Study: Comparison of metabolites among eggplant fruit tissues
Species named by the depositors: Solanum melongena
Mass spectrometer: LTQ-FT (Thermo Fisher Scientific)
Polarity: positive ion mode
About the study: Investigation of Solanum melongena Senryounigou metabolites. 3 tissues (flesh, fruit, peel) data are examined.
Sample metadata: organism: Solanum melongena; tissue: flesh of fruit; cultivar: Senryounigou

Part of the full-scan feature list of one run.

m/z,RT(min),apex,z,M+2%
1101.579,47.08,1.3e3,-,-
1125.768,47.08,1.1e3,-,-
569.851,47.08,8.4e2,-,-
380.013,47.08,7.2e2,-,-
810.327,47.08,7.1e2,-,-
1123.823,47.12,1.9e3,1,-
376.048,47.12,1.6e3,-,-
1132.834,47.12,1.6e3,1,-
1036.800,47.12,1.3e3,-,-
1119.814,47.12,1.1e3,-,-
561.841,47.12,8.6e2,-,-
379.044,47.12,6.6e2,-,-
235.191,47.12,6.2e2,-,-
716.523,47.17,2.3e3,1,-
872.528,47.17,1.3e3,-,-
810.459,47.17,9.9e2,-,-
871.471,47.17,8.5e2,-,-
625.289,47.17,7.8e2,-,-
702.474,47.17,7.2e2,-,-
1140.527,47.17,5.8e2,-,-
376.032,47.21,2.2e3,-,-
609.268,47.21,1.8e3,-,-
810.440,47.21,1.1e3,-,-
708.436,47.21,1.0e3,-,-
117.589,47.21,8.1e2,-,-
378.029,47.26,1.9e3,-,-
607.265,47.31,1.2e3,-,-
1019.680,47.31,6.9e2,-,-
1119.694,47.35,2.5e3,-,-
378.016,47.35,1.9e3,-,-
569.818,47.35,6.3e2,-,-
1101.643,47.40,1.3e3,-,-
1123.471,47.44,1.1e3,-,-
569.828,47.44,1.1e3,-,-
1102.834,47.44,1.1e3,-,-
189.015,47.44,7.0e2,-,-
1036.849,47.44,5.7e2,-,-
236.179,47.44,5.7e2,-,-
739.511,47.48,2.6e3,-,-
304.640,47.48,1.3e3,-,-
1038.787,47.53,1.2e3,-,-
1118.823,47.53,1.2e3,-,-
376.019,47.57,1.9e3,-,-
811.920,47.57,1.4e3,-,-
562.322,47.57,1.3e3,-,-
1102.619,47.57,8.5e2,-,-
1118.863,47.57,8.4e2,-,-
1133.792,47.62,1.5e3,-,-
195.639,47.62,1.3e3,-,-
885.553,47.62,1.3e3,-,-
1141.747,47.62,1.2e3,-,-
378.047,47.62,1.1e3,-,-
1036.703,47.62,1.0e3,-,-
708.486,47.62,7.8e2,-,-
810.328,47.62,7.2e2,-,-
1126.752,47.62,6.1e2,-,-
391.295,47.66,2.4e3,-,-
304.634,47.66,1.9e3,-,-
391.301,47.66,1.4e3,-,-
1101.830,47.66,1.3e3,-,-
561.841,47.66,9.0e2,-,-
1125.597,47.66,8.3e2,-,-
1124.866,47.66,7.6e2,-,-
1019.750,47.70,3.0e3,-,-
378.016,47.70,1.9e3,-,-
304.640,47.70,1.2e3,-,-
1124.477,47.70,6.0e2,-,-
195.641,47.74,2.0e3,-,-
1101.578,47.74,1.1e3,-,-
1132.565,47.74,8.5e2,-,-
195.640,47.78,1.7e3,-,-
1332.035,47.82,1.4e3,-,-
872.554,47.82,1.3e3,-,-
392.277,47.82,1.1e3,-,-
1021.766,47.82,1.1e3,-,-
391.260,47.82,6.0e2,-,-
391.269,47.86,2.3e3,1,-
1118.776,47.86,1.8e3,-,-
435.251,47.86,1.4e3,-,-
999.561,47.90,1.7e3,1,-
377.043,47.90,1.1e3,-,-
392.267,47.90,9.0e2,-,-
1132.655,47.94,1.8e3,-,-
1101.609,47.94,1.2e3,1,-
609.242,47.94,1.2e3,-,-
871.476,47.94,1.1e3,-,-
188.018,47.94,9.7e2,-,-
810.395,47.94,9.2e2,-,-
1019.651,47.94,7.0e2,-,-
1104.706,47.99,1.5e3,-,-
1124.822,47.99,1.4e3,-,-
607.265,47.99,1.3e3,-,-
1139.485,47.99,1.2e3,-,-
377.031,47.99,7.3e2,-,-
509.287,48.03,2.0e3,-,-
378.051,48.03,7.6e2,-,-
1124.595,48.07,2.3e3,-,-
377.041,48.07,2.3e3,-,-
382.029,48.07,1.2e3,-,-
378.016,48.12,2.5e3,-,-
